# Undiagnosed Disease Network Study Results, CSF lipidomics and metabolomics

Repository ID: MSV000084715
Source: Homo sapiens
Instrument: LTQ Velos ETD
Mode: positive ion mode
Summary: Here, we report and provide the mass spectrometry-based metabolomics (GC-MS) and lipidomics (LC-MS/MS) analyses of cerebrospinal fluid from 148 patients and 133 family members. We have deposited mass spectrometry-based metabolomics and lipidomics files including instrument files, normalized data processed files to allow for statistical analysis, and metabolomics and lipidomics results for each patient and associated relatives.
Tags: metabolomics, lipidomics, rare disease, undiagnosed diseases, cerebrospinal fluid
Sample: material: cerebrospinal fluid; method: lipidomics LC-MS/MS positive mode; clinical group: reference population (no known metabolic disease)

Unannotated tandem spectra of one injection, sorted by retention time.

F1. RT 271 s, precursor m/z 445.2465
163.026, 12
196.112, 9
197.181, 15
206.099, 10
220.964, 8
240.991, 5
277.112, 17
287.010, 6
300.069, 4
305.147, 4
310.246, 26
333.217, 5
337.108, 8
341.246, 7
387.385, 36
388.024, 6
399.304, 11
401.119, 17
409.175, 5
410.317, 19
413.318, 18
418.127, 15
427.275, 44
428.916, 100
436.296, 28

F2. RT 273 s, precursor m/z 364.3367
133.084, 4
134.091, 6
163.117, 20
164.124, 65
191.113, 5
192.096, 7
192.119, 9
205.106, 51
206.112, 100
207.118, 24
224.145, 60
303.310, 23
304.316, 68
345.321, 4
346.328, 4

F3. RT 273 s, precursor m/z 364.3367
205.144, 6
206.159, 9
223.275, 7
224.166, 95
225.142, 6
303.352, 12
304.338, 24
331.369, 46
332.320, 100
345.340, 18
346.340, 17

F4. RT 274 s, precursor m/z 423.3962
144.914, 9
175.048, 6
179.066, 12
209.945, 5
226.837, 5
228.149, 8
240.167, 18
249.139, 5
258.080, 5
296.270, 4
314.340, 6
320.185, 6
321.237, 9
325.275, 10
331.999, 5
338.158, 7
338.982, 16
343.166, 7
347.207, 9
357.211, 6
360.329, 7
364.296, 28
365.293, 32
367.242, 44
371.420, 8
380.149, 9
382.212, 9
387.026, 6
391.257, 12
395.018, 10
405.238, 100
406.240, 41
407.297, 8
415.018, 12

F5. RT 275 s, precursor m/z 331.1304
83.070, 10
101.040, 5
174.988, 70
180.978, 8
227.004, 9
231.038, 42
275.056, 100
303.273, 6
312.961, 4
331.132, 20

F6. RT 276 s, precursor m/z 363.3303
133.084, 6
134.091, 5
162.111, 6
163.117, 48
164.123, 55
191.090, 5
191.112, 9
192.096, 6
192.119, 7
204.099, 13
205.106, 86
206.112, 100
207.118, 18
223.138, 28
224.145, 51
302.303, 22
303.310, 79
331.305, 5
344.315, 4
345.322, 6

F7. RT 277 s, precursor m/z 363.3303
205.088, 7
206.104, 7
223.153, 35
224.146, 64
302.310, 9
303.327, 24
330.314, 33
331.314, 100
344.335, 13
345.328, 18

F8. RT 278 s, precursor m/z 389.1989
175.016, 10
176.019, 7
177.021, 6
232.082, 5
276.071, 5
277.073, 8
331.123, 4
332.134, 32
333.137, 100
389.199, 11

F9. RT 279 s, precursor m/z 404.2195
135.074, 5
151.116, 11
193.222, 5
196.121, 6
237.230, 11
238.988, 4
275.806, 5
300.320, 6
320.326, 6
330.280, 26
341.318, 6
343.152, 5
344.271, 25
345.299, 13
347.216, 10
349.168, 100
350.051, 5
362.400, 15
366.940, 8
368.168, 9
386.223, 24
387.199, 55

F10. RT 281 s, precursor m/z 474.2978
244.075, 8
300.136, 100
331.128, 11
356.199, 30
387.196, 6
409.171, 4
413.273, 4

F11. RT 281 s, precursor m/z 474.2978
267.103, 5
300.092, 42
329.141, 5
331.105, 18
356.169, 100
371.147, 8
387.169, 97
388.296, 8
402.275, 17
413.288, 5
414.240, 7
415.001, 9
416.401, 5
418.079, 20
419.169, 6
429.922, 5
439.507, 6
441.228, 12
442.319, 12
444.103, 4
455.321, 9
456.424, 20
457.371, 20
467.937, 5

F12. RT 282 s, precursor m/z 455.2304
339.226, 4
387.148, 100
395.142, 9
413.045, 6
423.349, 5
437.324, 13
455.235, 17

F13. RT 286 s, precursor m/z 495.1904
369.223, 8
410.156, 5
439.087, 100
440.067, 10
453.206, 10
477.265, 4
478.258, 7

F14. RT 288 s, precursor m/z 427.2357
102.987, 8
119.008, 11
129.073, 33
185.183, 80
198.147, 8
201.827, 11
203.078, 32
242.931, 8
269.160, 100
287.203, 39
295.150, 11
297.284, 27
304.006, 9
315.311, 87
329.069, 8
334.938, 20
342.901, 7
345.078, 11
353.104, 7
364.014, 15
365.280, 7
367.241, 32
369.226, 31
371.159, 9
383.105, 25
384.245, 9
389.217, 8
391.098, 20
394.058, 11
395.280, 21
399.131, 11
401.126, 8
404.030, 15
408.106, 12
409.306, 68
410.310, 83

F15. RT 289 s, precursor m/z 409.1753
132.983, 14
134.135, 9
134.849, 5
219.250, 9
221.156, 6
223.263, 10
252.310, 4
259.323, 8
269.222, 6
273.131, 9
279.181, 8
291.172, 6
293.218, 6
297.094, 10
301.346, 5
319.173, 5
324.027, 14
331.078, 29
343.217, 4
348.260, 7
349.277, 40
350.420, 5
351.254, 40
353.247, 5
364.311, 8
366.320, 11
367.324, 10
370.979, 5
372.258, 6
373.221, 11
376.174, 10
377.183, 50
390.388, 16
391.310, 100
392.696, 10

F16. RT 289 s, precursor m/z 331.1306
174.990, 84
181.080, 6
185.890, 7
227.095, 6
231.040, 35
253.049, 10
255.068, 5
257.035, 4
271.055, 17
273.202, 7
275.041, 100
285.295, 7
295.188, 6
297.907, 7
299.085, 51
303.116, 11
312.162, 6
313.123, 57
315.035, 15
317.203, 8

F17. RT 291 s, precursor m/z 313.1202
83.069, 58
175.013, 26
227.019, 7
257.027, 100
295.204, 5

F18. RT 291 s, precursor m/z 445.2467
333.109, 7
360.308, 4
362.955, 4
385.111, 12
387.042, 11
389.055, 100
409.290, 5
410.185, 4
413.437, 5
427.167, 26
428.824, 51

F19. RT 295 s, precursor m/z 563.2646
333.162, 14
418.262, 4
425.479, 5
443.298, 4
447.062, 5
449.252, 6
451.101, 25
461.044, 5
478.071, 8
479.024, 6
503.119, 18
504.553, 12
505.235, 34
506.304, 7
507.211, 100
519.105, 8
531.155, 7
533.415, 7
534.221, 6
544.442, 9
545.345, 36
546.222, 14
555.055, 5

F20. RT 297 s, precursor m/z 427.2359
111.085, 5
149.124, 5
151.065, 11
159.133, 9
165.146, 12
179.144, 5
185.105, 100
203.082, 19
229.155, 6
236.963, 5
269.256, 53
271.165, 7
287.289, 27
297.290, 4
315.176, 92
333.188, 9
342.182, 11
345.262, 12
364.375, 16
366.238, 4
367.201, 37
369.273, 24
381.149, 6
383.090, 12
384.236, 7
386.100, 14
391.236, 15
395.265, 8
409.255, 77
410.204, 40

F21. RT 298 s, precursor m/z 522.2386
93.987, 42
95.085, 60
104.972, 38
121.065, 49
133.086, 100
143.046, 38
188.149, 42
225.946, 41
269.800, 35
274.220, 44
304.169, 63
378.102, 44
444.816, 43
457.265, 47
464.292, 94
476.009, 41

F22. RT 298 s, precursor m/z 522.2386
448.421, 7
449.086, 100
450.341, 5
462.017, 10
463.167, 5
464.370, 10
466.103, 13
469.534, 25
503.651, 10
504.573, 25
505.231, 43
516.018, 21
516.696, 5

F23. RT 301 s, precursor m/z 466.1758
104.081, 6
184.035, 13
448.471, 57
449.168, 100

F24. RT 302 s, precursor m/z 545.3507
96.081, 100
97.084, 32
101.949, 5
132.947, 6
157.026, 5
164.927, 6
272.112, 5
282.876, 5
305.251, 7
332.199, 6
357.148, 10
371.162, 10
409.169, 6
487.225, 7
489.119, 18
491.216, 7

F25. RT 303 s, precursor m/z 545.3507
211.075, 4
305.245, 8
314.757, 5
345.174, 4
387.369, 4
447.230, 6
456.213, 5
460.008, 14
463.289, 5
474.785, 7
478.368, 4
482.196, 4
485.013, 46
486.043, 9
487.164, 27
488.161, 18
489.155, 100
509.145, 7
513.286, 7
516.581, 4
519.082, 5
527.199, 41
528.262, 12
531.040, 5

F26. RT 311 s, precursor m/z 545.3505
345.373, 8
347.278, 5
359.292, 5
378.414, 17
419.253, 18
421.679, 12
423.428, 5
433.898, 10
455.296, 13
460.141, 8
473.041, 4
484.926, 13
485.812, 19
487.038, 6
488.168, 5
489.174, 100
490.118, 7
491.298, 7
503.274, 24
507.745, 9
510.405, 15
512.570, 10
527.195, 59
528.277, 54
536.363, 30

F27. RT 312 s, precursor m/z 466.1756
104.101, 18
184.087, 28
448.343, 100
449.139, 85

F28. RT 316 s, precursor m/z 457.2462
156.139, 100
157.119, 14
250.932, 69
371.245, 5
372.196, 6
385.288, 5
393.293, 6
396.458, 9
397.248, 34
399.296, 16
401.096, 11
413.340, 4
415.184, 9
421.216, 8
425.377, 9
438.405, 8
439.278, 26
440.296, 4
451.203, 6

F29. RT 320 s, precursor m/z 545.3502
154.028, 26
205.144, 6
211.033, 21
305.184, 26
345.223, 32
419.269, 22
439.935, 44
441.341, 14
455.322, 24
460.164, 19
465.808, 39
472.146, 13
474.822, 46
478.533, 100
481.004, 11
484.376, 34
485.201, 79
486.314, 18
487.254, 8
489.139, 88
503.242, 39
504.158, 7
509.473, 35
523.220, 33
527.113, 69
528.373, 41
537.332, 59

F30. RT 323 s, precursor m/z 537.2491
181.026, 7
369.183, 100
447.170, 17
479.188, 7

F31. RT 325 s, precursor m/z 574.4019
183.991, 6
292.349, 7
301.203, 5
308.912, 4
345.215, 4
346.049, 4
387.920, 4
396.154, 5
417.138, 7
431.307, 5
432.253, 5
471.221, 8
474.384, 6
478.666, 5
480.412, 4
487.436, 6
488.397, 10
489.194, 13
497.333, 17
500.148, 6
502.396, 5
508.090, 7
514.141, 18
515.165, 9
516.049, 19
517.200, 19
526.550, 6
529.494, 4
539.330, 11
542.156, 5
556.398, 52
557.335, 70
563.132, 6
564.738, 4
565.664, 24
574.393, 100

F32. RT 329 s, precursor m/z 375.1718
263.048, 46
319.110, 100
375.173, 61

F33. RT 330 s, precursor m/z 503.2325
217.080, 13
353.176, 9
447.112, 100

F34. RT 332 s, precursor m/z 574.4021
227.240, 7
309.234, 7
353.394, 5
387.122, 8
389.944, 5
417.349, 10
421.120, 5
432.438, 7
455.390, 7
471.149, 100
473.031, 13
475.305, 5
480.778, 8
481.468, 7
482.391, 13
488.158, 17
490.188, 11
493.204, 5
497.424, 9
510.575, 5
514.264, 31
515.104, 22
516.200, 23
517.216, 5
519.446, 7
530.053, 11
532.115, 11
536.018, 6
538.170, 13
539.216, 31
543.120, 5
548.380, 6
556.280, 52
557.302, 53
565.125, 33
565.914, 14

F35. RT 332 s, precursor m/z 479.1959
179.047, 5
181.026, 37
369.183, 100
422.121, 4
423.132, 4
447.170, 20

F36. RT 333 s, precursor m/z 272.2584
87.091, 14
100.051, 100
104.100, 6
254.241, 94
255.271, 14

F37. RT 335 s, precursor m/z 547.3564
295.723, 4
375.069, 5
432.196, 7
475.241, 6
487.228, 94
488.292, 21
489.180, 5
515.343, 7
528.417, 8
529.333, 89
530.452, 100
538.199, 40
538.897, 12
541.093, 4

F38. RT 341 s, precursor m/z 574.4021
177.094, 7
243.287, 8
247.269, 7
291.188, 11
292.048, 9
313.196, 8
396.103, 8
412.388, 9
433.181, 9
438.190, 7
439.386, 8
455.327, 14
471.176, 79
482.109, 14
484.242, 21
486.795, 20
487.508, 21
488.312, 30
497.388, 20
502.653, 9
507.272, 7
511.861, 8
514.371, 12
515.262, 36
516.358, 11
517.163, 14
519.151, 13
530.381, 23
538.226, 12
541.389, 7
555.313, 9
556.456, 60
557.468, 100
558.642, 16
565.669, 11
571.834, 7

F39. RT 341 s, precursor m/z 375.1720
263.047, 47
319.110, 100
375.173, 61

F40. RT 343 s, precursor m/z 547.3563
475.249, 18
487.256, 52
488.278, 20
529.521, 30
530.372, 39
538.191, 100
538.891, 31
